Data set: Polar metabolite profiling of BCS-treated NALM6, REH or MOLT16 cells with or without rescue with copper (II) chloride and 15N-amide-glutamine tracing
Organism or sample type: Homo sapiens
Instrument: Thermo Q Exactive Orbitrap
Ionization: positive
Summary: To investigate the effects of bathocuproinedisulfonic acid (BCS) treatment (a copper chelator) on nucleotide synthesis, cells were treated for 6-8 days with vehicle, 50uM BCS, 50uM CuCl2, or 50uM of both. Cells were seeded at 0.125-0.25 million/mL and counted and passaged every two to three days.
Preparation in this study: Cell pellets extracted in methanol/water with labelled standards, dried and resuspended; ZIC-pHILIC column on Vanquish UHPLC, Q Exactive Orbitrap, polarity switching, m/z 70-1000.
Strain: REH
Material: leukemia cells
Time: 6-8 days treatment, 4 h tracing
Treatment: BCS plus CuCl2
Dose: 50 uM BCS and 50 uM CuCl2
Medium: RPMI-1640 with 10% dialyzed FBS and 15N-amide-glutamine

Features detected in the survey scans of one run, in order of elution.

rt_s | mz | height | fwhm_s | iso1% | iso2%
407 | 124.123 | 2.2e5 | 9 | - | -
407 | 111.079 | 1.0e5 | 37 | - | -
407 | 203.139 | 9.0e4 | 18 | - | -
407 | 134.081 | 8.1e4 | 27 | - | -
409 | 202.109 | 2.9e5 | 34 | - | -
409 | 135.067 | 8.9e4 | 27 | - | -
409 | 183.124 | 6.7e4 | 28 | - | -
410 | 203.067 | 7.0e5 | 6 | - | -
410 | 233.076 | 5.5e5 | 41 | - | -
410 | 217.045 | 5.2e5 | 6 | - | -
410 | 247.092 | 4.5e5 | 6 | - | -
410 | 156.077 | 3.6e5 | 37 | - | -
410 | 263.086 | 3.3e5 | 12 | - | -
410 | 234.072 | 3.0e5 | 9 | - | -
410 | 166.109 | 2.8e5 | 40 | - | -
410 | 410.072 | 2.8e5 | 6 | - | -
410 | 165.087 | 2.6e5 | 10 | - | -
410 | 191.067 | 2.2e5 | 10 | - | -
410 | 185.056 | 2.1e5 | 6 | - | -
410 | 166.071 | 2.1e5 | 6 | - | -
410 | 273.082 | 2.0e5 | 12 | - | -
410 | 187.072 | 1.6e5 | 74 | - | -
410 | 260.076 | 1.5e5 | 24 | - | -
410 | 178.123 | 1.5e5 | 25 | - | -
410 | 272.087 | 1.0e5 | 13 | - | -
410 | 182.045 | 1.0e5 | 25 | - | -
410 | 180.096 | 9.9e4 | 26 | - | -
410 | 168.113 | 9.0e4 | 13 | - | -
410 | 208.119 | 8.6e4 | 32 | - | -
410 | 191.093 | 8.5e4 | 15 | - | -
410 | 202.119 | 8.2e4 | 34 | - | -
410 | 201.051 | 7.6e4 | 24 | - | -
410 | 180.077 | 7.2e4 | 22 | - | -
410 | 139.062 | 6.8e4 | 15 | - | -
411 | 196.120 | 4.1e5 | 31 | - | -
411 | 232.094 | 7.6e4 | 44 | - | -
413 | 460.041 | 1.1e5 | 28 | - | -
416 | 300.068 | 1.3e5 | 12 | - | -
416 | 102.128 | 1.0e5 | 35 | - | -
416 | 200.056 | 7.2e4 | 27 | - | -
417 | 397.144 | 2.0e5 | 13 | - | -
417 | 852.882 | 1.4e5 | 22 | 33 | -
417 | 90.091 | 1.3e5 | 18 | - | -
417 | 337.104 | 7.0e4 | 21 | - | -
419 | 836.908 | 5.5e5 | 19 | 27 | 23
419 | 440.942 | 2.7e5 | 21 | - | -
419 | 234.077 | 9.9e4 | 18 | - | -
419 | 194.118 | 7.5e4 | 30 | - | -
419 | 76.039 | 7.1e4 | 15 | - | -
419 | 630.046 | 6.9e4 | 16 | - | -
420 | 124.083 | 5.5e5 | 12 | - | -
423 | 247.109 | 1.5e5 | 16 | - | -
423 | 132.095 | 1.5e5 | 18 | - | -
423 | 146.062 | 8.1e4 | 16 | - | -
425 | 103.039 | 3.8e5 | 22 | - | -
425 | 302.242 | 9.9e4 | 31 | - | -
425 | 222.055 | 9.2e4 | 22 | - | -
425 | 722.506 | 8.6e4 | 37 | - | -
425 | 513.086 | 6.8e4 | 21 | - | -
426 | 87.092 | 7.1e5 | 6 | - | -
426 | 128.118 | 7.1e5 | 4 | - | -
426 | 126.103 | 6.2e5 | 6 | - | -
426 | 130.098 | 2.2e5 | 6 | - | -
426 | 183.062 | 1.4e5 | 24 | - | -
426 | 124.024 | 1.3e5 | 27 | - | -
428 | 197.001 | 7.0e5 | 24 | - | -
428 | 84.044 | 6.3e5 | 39 | - | -
428 | 77.091 | 4.0e5 | 24 | - | -
428 | 146.081 | 2.6e5 | 7 | - | -
428 | 206.078 | 2.1e5 | 25 | - | -
428 | 224.039 | 1.8e5 | 21 | - | -
428 | 116.066 | 1.4e5 | 7 | - | -
428 | 85.028 | 1.3e5 | 39 | - | -
428 | 408.970 | 8.1e4 | 12 | - | -
429 | 181.029 | 4.2e5 | 24 | - | -
429 | 173.201 | 2.3e5 | 83 | - | -
429 | 72.081 | 2.1e5 | 28 | - | -
429 | 436.141 | 1.8e5 | 12 | - | -
429 | 457.303 | 1.3e5 | 31 | - | -
429 | 288.090 | 1.1e5 | 16 | - | -
429 | 166.052 | 9.3e4 | 22 | - | -
429 | 518.257 | 8.3e4 | 27 | - | -
431 | 410.072 | 7.8e4 | 9 | - | -
432 | 155.974 | 1.6e5 | 19 | - | -
432 | 167.049 | 1.3e5 | 27 | - | -
432 | 161.165 | 1.1e5 | 12 | - | -
434 | 295.053 | 1.7e5 | 12 | - | -
434 | 140.002 | 1.7e5 | 24 | - | -
434 | 257.185 | 1.5e5 | 13 | - | -
434 | 188.092 | 1.1e5 | 33 | - | -
434 | 160.133 | 1.1e5 | 24 | - | -
435 | 116.066 | 3.3e5 | 10 | - | -
435 | 186.040 | 1.1e5 | 13 | - | -
435 | 88.112 | 9.8e4 | 21 | - | -
435 | 116.078 | 9.4e4 | 10 | - | -
435 | 286.102 | 8.9e4 | 12 | - | -
437 | 245.076 | 7.1e5 | 10 | - | -
437 | 119.082 | 6.4e5 | 9 | - | -
437 | 273.071 | 5.7e5 | 12 | - | -
437 | 271.092 | 4.5e5 | 10 | - | -
437 | 146.081 | 3.1e5 | 15 | - | -
437 | 261.144 | 2.1e5 | 10 | - | -
437 | 358.123 | 1.7e5 | 12 | - | -
437 | 361.123 | 1.7e5 | 9 | - | -
437 | 307.112 | 1.1e5 | 27 | - | -
437 | 190.084 | 1.1e5 | 7 | - | -
437 | 311.107 | 1.1e5 | 9 | - | -
437 | 298.052 | 1.0e5 | 9 | - | -
437 | 241.154 | 9.2e4 | 27 | - | -
438 | 167.082 | 8.2e5 | 19 | - | -
438 | 276.070 | 7.3e5 | 12 | - | -
438 | 306.081 | 7.1e5 | 13 | 14 | -
438 | 282.082 | 7.0e5 | 10 | - | -
438 | 284.076 | 5.7e5 | 9 | - | -
438 | 387.102 | 5.1e5 | 10 | - | -
438 | 289.102 | 4.2e5 | 10 | - | -
438 | 305.097 | 3.7e5 | 10 | - | -
438 | 367.003 | 3.4e5 | 10 | - | -
438 | 454.054 | 3.2e5 | 10 | - | -
438 | 214.032 | 3.1e5 | 10 | - | -
438 | 297.068 | 3.0e5 | 12 | - | -
438 | 258.060 | 2.9e5 | 10 | - | -
438 | 433.107 | 2.9e5 | 10 | - | -
438 | 227.066 | 2.8e5 | 10 | - | -
438 | 344.107 | 2.7e5 | 12 | - | -
438 | 124.063 | 2.6e5 | 10 | - | -
438 | 190.108 | 2.6e5 | 13 | - | -
438 | 149.071 | 2.5e5 | 16 | - | -
438 | 199.072 | 2.1e5 | 15 | - | -
438 | 201.051 | 2.0e5 | 12 | - | -
438 | 325.063 | 1.9e5 | 12 | - | -
438 | 452.075 | 1.9e5 | 10 | - | -
438 | 228.050 | 1.8e5 | 16 | - | -
438 | 328.062 | 1.8e5 | 9 | - | -
438 | 371.052 | 1.8e5 | 9 | - | -
438 | 399.102 | 1.8e5 | 13 | - | -
438 | 328.076 | 1.6e5 | 9 | - | -
438 | 415.096 | 1.5e5 | 12 | - | -
438 | 258.072 | 1.5e5 | 13 | - | -
438 | 125.035 | 1.4e5 | 9 | - | -
438 | 415.080 | 1.4e5 | 15 | - | -
438 | 244.080 | 1.3e5 | 31 | - | -
438 | 308.096 | 1.3e5 | 9 | - | -
438 | 181.061 | 1.3e5 | 12 | - | -
438 | 434.127 | 1.2e5 | 10 | - | -
438 | 217.118 | 1.2e5 | 12 | - | -
438 | 388.986 | 1.2e5 | 7 | - | -
438 | 264.071 | 1.2e5 | 13 | - | -
438 | 423.048 | 1.2e5 | 7 | - | -
438 | 417.113 | 1.2e5 | 12 | - | -
438 | 331.112 | 1.1e5 | 16 | - | -
438 | 241.082 | 1.1e5 | 10 | - | -
438 | 121.040 | 1.1e5 | 10 | - | -
438 | 359.107 | 1.1e5 | 10 | - | -
438 | 329.097 | 1.1e5 | 12 | - | -
438 | 165.066 | 1.0e5 | 24 | - | -
438 | 82.053 | 9.8e4 | 15 | - | -
438 | 403.079 | 9.8e4 | 7 | - | -
438 | 177.066 | 9.8e4 | 15 | - | -
438 | 341.096 | 9.4e4 | 10 | - | -
438 | 218.066 | 9.3e4 | 18 | - | -
438 | 291.081 | 8.9e4 | 16 | - | -
438 | 806.936 | 8.8e4 | 7 | - | -
438 | 231.061 | 8.8e4 | 6 | - | -
438 | 476.036 | 8.6e4 | 6 | - | -
438 | 166.061 | 8.1e4 | 6 | - | -
438 | 524.043 | 8.0e4 | 6 | - | -
438 | 175.090 | 7.8e4 | 15 | - | -
440 | 272.076 | 2.7e5 | 13 | - | -
440 | 109.040 | 2.2e5 | 12 | - | -
440 | 187.108 | 1.9e5 | 10 | - | -
440 | 243.097 | 1.7e5 | 16 | - | -
440 | 143.045 | 1.5e5 | 12 | - | -
440 | 278.099 | 1.5e5 | 18 | - | -
440 | 98.048 | 1.4e5 | 12 | - | -
440 | 151.050 | 1.3e5 | 10 | - | -
440 | 385.086 | 1.1e5 | 12 | - | -
440 | 274.091 | 1.1e5 | 16 | - | -
440 | 334.076 | 8.1e4 | 10 | - | -
440 | 71.069 | 7.6e4 | 18 | - | -
440 | 288.070 | 7.5e4 | 7 | - | -
440 | 163.050 | 7.1e4 | 33 | - | -
440 | 230.113 | 6.7e4 | 19 | - | -
441 | 101.071 | 8.6e5 | 13 | - | -
441 | 202.071 | 6.7e5 | 16 | - | -
441 | 75.076 | 4.8e5 | 18 | - | -
441 | 117.068 | 3.8e5 | 13 | - | -
441 | 121.081 | 2.8e5 | 22 | - | -
441 | 120.070 | 1.7e5 | 30 | - | -
441 | 195.061 | 1.5e5 | 19 | - | -
441 | 233.065 | 8.7e4 | 10 | - | -
441 | 359.253 | 7.0e4 | 9 | - | -
443 | 184.061 | 3.6e5 | 30 | - | -
443 | 319.064 | 3.3e5 | 30 | - | -
443 | 538.005 | 3.3e5 | 12 | - | -
443 | 320.077 | 2.3e5 | 10 | - | -
443 | 425.139 | 2.2e5 | 10 | - | -
443 | 194.103 | 1.8e5 | 18 | - | -
443 | 438.123 | 1.5e5 | 13 | - | -
443 | 137.035 | 1.5e5 | 16 | - | -
443 | 275.075 | 1.1e5 | 24 | - | -
443 | 180.125 | 9.7e4 | 34 | - | -
443 | 341.046 | 9.2e4 | 24 | - | -
443 | 336.091 | 7.7e4 | 12 | - | -
443 | 120.045 | 7.6e4 | 16 | - | -
443 | 205.082 | 6.7e4 | 13 | - | -
444 | 145.099 | 4.3e5 | 7 | - | -
444 | 150.103 | 2.0e5 | 50 | - | -
444 | 167.129 | 2.0e5 | 33 | - | -
444 | 177.114 | 1.2e5 | 43 | - | -
444 | 383.053 | 1.1e5 | 15 | - | -
444 | 150.128 | 7.5e4 | 10 | - | -
444 | 189.124 | 6.6e4 | 10 | - | -
446 | 384.151 | 3.8e5 | 21 | - | -
446 | 192.124 | 2.1e5 | 43 | - | -
446 | 157.097 | 1.4e5 | 64 | - | -
447 | 125.082 | 4.2e5 | 67 | - | -
447 | 263.087 | 1.5e5 | 19 | - | -
447 | 113.035 | 1.4e5 | 24 | - | -
447 | 116.038 | 9.8e4 | 19 | - | -
449 | 120.056 | 1.3e5 | 21 | - | -
449 | 174.998 | 1.0e5 | 9 | - | -
449 | 219.135 | 9.8e4 | 58 | - | -
450 | 220.081 | 6.4e5 | 27 | - | -
450 | 379.142 | 4.1e5 | 18 | 18 | -
450 | 212.103 | 2.5e5 | 16 | - | -
450 | 461.358 | 2.4e5 | 52 | - | -
450 | 786.159 | 1.2e5 | 10 | - | -
450 | 518.257 | 1.2e5 | 16 | - | -
450 | 130.123 | 1.1e5 | 37 | - | -
450 | 263.090 | 1.0e5 | 18 | - | -
451 | 187.072 | 7.2e5 | 22 | 11 | -
451 | 444.149 | 4.8e5 | 13 | 24 | -
451 | 124.095 | 1.8e5 | 30 | - | -
451 | 263.061 | 1.4e5 | 18 | - | -
451 | 323.079 | 9.5e4 | 16 | - | -
451 | 463.088 | 8.3e4 | 15 | - | -
451 | 115.123 | 7.4e4 | 22 | - | -
453 | 127.076 | 6.0e5 | 10 | - | -
453 | 123.044 | 5.8e5 | 12 | - | -
453 | 227.055 | 4.0e5 | 21 | - | -
453 | 156.074 | 3.8e5 | 12 | - | -
453 | 119.049 | 3.1e5 | 13 | - | -
453 | 147.044 | 2.9e5 | 12 | - | -
453 | 197.045 | 2.9e5 | 24 | - | -
453 | 261.060 | 2.6e5 | 33 | - | -
453 | 209.044 | 2.0e5 | 39 | - | -
453 | 279.070 | 1.9e5 | 19 | - | -
453 | 143.034 | 1.6e5 | 27 | - | -
453 | 118.065 | 1.5e5 | 16 | - | -
453 | 149.045 | 1.3e5 | 16 | - | -
453 | 155.034 | 1.3e5 | 18 | - | -
453 | 301.031 | 1.3e5 | 19 | - | -
453 | 302.086 | 1.3e5 | 46 | - | -
453 | 173.045 | 1.1e5 | 22 | - | -
453 | 377.165 | 1.0e5 | 19 | - | -
453 | 329.096 | 8.4e4 | 7 | - | -
453 | 97.040 | 7.8e4 | 10 | - | -
453 | 138.092 | 7.4e4 | 12 | - | -
453 | 429.999 | 6.8e4 | 15 | - | -
454 | 123.079 | 7.9e5 | 10 | - | -
454 | 85.040 | 6.9e5 | 9 | - | -
454 | 99.055 | 6.5e5 | 12 | - | -
454 | 139.074 | 5.6e5 | 9 | - | -
454 | 138.066 | 3.5e5 | 61 | - | -
454 | 165.077 | 2.7e5 | 58 | - | -
454 | 72.068 | 2.6e5 | 7 | - | -
454 | 99.068 | 2.2e5 | 28 | - | -
454 | 97.064 | 2.0e5 | 9 | - | -
454 | 82.053 | 1.7e5 | 6 | - | -
454 | 111.079 | 1.6e5 | 18 | - | -
454 | 141.018 | 1.3e5 | 22 | - | -
454 | 144.096 | 1.2e5 | 13 | - | -
454 | 167.034 | 7.6e4 | 18 | - | -
454 | 204.070 | 6.9e4 | 18 | - | -
456 | 119.082 | 8.3e5 | 6 | - | -
456 | 124.083 | 6.2e5 | 16 | - | -
456 | 321.128 | 5.6e5 | 21 | - | -
456 | 155.093 | 3.9e5 | 59 | - | -
456 | 124.050 | 3.5e5 | 25 | - | -
456 | 96.056 | 1.7e5 | 30 | - | -
456 | 152.118 | 1.6e5 | 36 | - | -
456 | 194.140 | 1.5e5 | 36 | - | -
456 | 169.145 | 1.1e5 | 34 | - | -
456 | 389.030 | 9.2e4 | 21 | - | -
457 | 308.133 | 7.5e5 | 22 | - | -
457 | 220.094 | 6.5e5 | 16 | - | -
457 | 206.102 | 4.3e5 | 18 | - | -
457 | 89.071 | 3.6e5 | 39 | - | -
457 | 390.119 | 2.4e5 | 28 | - | -
457 | 367.048 | 2.4e5 | 18 | - | -
457 | 155.129 | 1.7e5 | 43 | - | -
457 | 377.087 | 1.2e5 | 9 | - | -
457 | 381.044 | 1.0e5 | 12 | - | -
457 | 124.064 | 8.4e4 | 10 | - | -
457 | 389.121 | 8.3e4 | 9 | - | -
459 | 292.102 | 7.5e5 | 34 | 19 | -
459 | 151.098 | 7.3e5 | 33 | - | -
459 | 142.098 | 3.5e5 | 40 | - | -
459 | 289.071 | 2.3e5 | 28 | - | -
459 | 383.136 | 2.2e5 | 21 | - | -
459 | 113.108 | 1.8e5 | 43 | - | -
459 | 172.072 | 1.8e5 | 56 | - | -
459 | 150.076 | 1.6e5 | 30 | - | -
459 | 113.023 | 1.1e5 | 31 | - | -
459 | 183.029 | 1.1e5 | 25 | - | -
459 | 91.050 | 9.4e4 | 13 | - | -
459 | 304.084 | 7.7e4 | 18 | - | -
459 | 154.134 | 7.4e4 | 25 | - | -
460 | 97.076 | 4.0e5 | 37 | - | -
460 | 165.114 | 3.4e5 | 33 | - | -
460 | 128.082 | 3.0e5 | 43 | - | -
460 | 87.055 | 2.9e5 | 25 | - | -
460 | 181.109 | 2.1e5 | 58 | - | -
460 | 447.973 | 9.7e4 | 12 | - | -
460 | 327.007 | 7.6e4 | 18 | - | -
462 | 111.092 | 7.2e5 | 36 | - | -
462 | 201.051 | 5.4e5 | 18 | - | -
462 | 122.072 | 4.9e5 | 52 | - | -
462 | 138.103 | 4.7e5 | 44 | - | -
462 | 110.071 | 4.2e5 | 15 | - | -
462 | 153.066 | 4.1e5 | 21 | - | -
462 | 130.098 | 3.6e5 | 44 | - | -
462 | 139.098 | 2.8e5 | 31 | - | -
462 | 115.087 | 2.1e5 | 43 | - | -
462 | 164.093 | 1.2e5 | 42 | - | -
462 | 109.076 | 1.2e5 | 47 | - | -
462 | 114.103 | 1.1e5 | 22 | - | -
462 | 208.119 | 8.7e4 | 22 | - | -
462 | 329.004 | 8.5e4 | 9 | - | -
462 | 304.101 | 8.2e4 | 25 | - | -
462 | 207.061 | 7.9e4 | 33 | - | -
462 | 431.093 | 7.1e4 | 22 | - | -
463 | 76.039 | 2.6e5 | 24 | - | -
463 | 99.092 | 1.9e5 | 21 | - | -
463 | 302.242 | 8.9e4 | 24 | - | -
463 | 100.087 | 8.6e4 | 31 | - | -
466 | 104.071 | 5.3e5 | 22 | - | -
466 | 225.072 | 5.0e5 | 24 | - | -
466 | 124.099 | 2.4e5 | 7 | - | -
466 | 124.096 | 7.9e4 | 7 | - | -
468 | 164.056 | 4.8e5 | 28 | - | -
468 | 160.133 | 3.4e5 | 21 | - | -
468 | 286.054 | 1.4e5 | 25 | - | -
468 | 154.990 | 1.2e5 | 50 | - | -
469 | 139.074 | 6.8e5 | 6 | - | -
469 | 135.081 | 2.1e5 | 30 | - | -
469 | 149.095 | 1.0e5 | 24 | - | -
469 | 680.474 | 7.3e4 | 13 | - | -
471 | 236.014 | 2.7e5 | 25 | - | -
471 | 91.050 | 9.7e4 | 10 | - | -
472 | 814.930 | 7.2e5 | 10 | - | -
472 | 418.960 | 6.4e5 | 10 | - | -
472 | 318.078 | 2.8e5 | 21 | - | -
472 | 217.045 | 1.5e5 | 16 | - | -
472 | 134.071 | 1.3e5 | 53 | - | -
472 | 170.045 | 8.3e4 | 36 | - | -
474 | 292.113 | 8.3e5 | 13 | - | -
474 | 221.113 | 7.6e5 | 6 | - | -
474 | 161.092 | 7.1e5 | 6 | - | -
474 | 173.092 | 6.7e5 | 13 | - | -
474 | 307.065 | 6.2e5 | 27 | 17 | 44
474 | 113.071 | 5.1e5 | 27 | - | -
474 | 126.066 | 5.1e5 | 18 | - | -
474 | 102.066 | 4.8e5 | 7 | - | -
474 | 129.066 | 4.5e5 | 7 | - | -
474 | 124.100 | 4.4e5 | 6 | - | -
474 | 154.098 | 4.1e5 | 16 | - | -
474 | 136.087 | 3.8e5 | 59 | - | -
474 | 168.077 | 3.8e5 | 16 | - | -
474 | 131.082 | 3.7e5 | 9 | - | -
474 | 304.065 | 3.6e5 | 37 | - | -
474 | 73.076 | 3.5e5 | 7 | - | -
474 | 234.072 | 3.4e5 | 9 | - | -
474 | 170.093 | 3.4e5 | 16 | - | -
474 | 215.103 | 3.3e5 | 7 | - | -
474 | 117.066 | 3.3e5 | 15 | - | -
474 | 152.082 | 3.2e5 | 16 | - | -
474 | 144.077 | 3.1e5 | 13 | - | -
474 | 230.113 | 3.0e5 | 16 | - | -
474 | 169.109 | 2.8e5 | 10 | - | -
474 | 142.061 | 2.8e5 | 18 | - | -
474 | 129.102 | 2.8e5 | 42 | - | -
474 | 139.119 | 2.7e5 | 6 | - | -
474 | 127.087 | 2.7e5 | 18 | - | -
474 | 141.077 | 2.7e5 | 15 | - | -
474 | 184.108 | 2.7e5 | 10 | - | -
474 | 89.035 | 2.5e5 | 13 | - | -
474 | 147.077 | 2.5e5 | 7 | - | -
474 | 183.088 | 2.5e5 | 50 | - | -
474 | 123.067 | 2.4e5 | 10 | - | -
474 | 259.092 | 2.4e5 | 18 | - | -
474 | 182.093 | 2.2e5 | 12 | - | -
474 | 116.082 | 2.1e5 | 24 | - | -
474 | 186.088 | 2.1e5 | 12 | - | -
474 | 200.103 | 2.0e5 | 12 | - | -
474 | 115.050 | 1.9e5 | 73 | - | -
474 | 130.061 | 1.7e5 | 50 | - | -
474 | 175.098 | 1.7e5 | 15 | - | -
474 | 319.112 | 1.6e5 | 27 | - | -
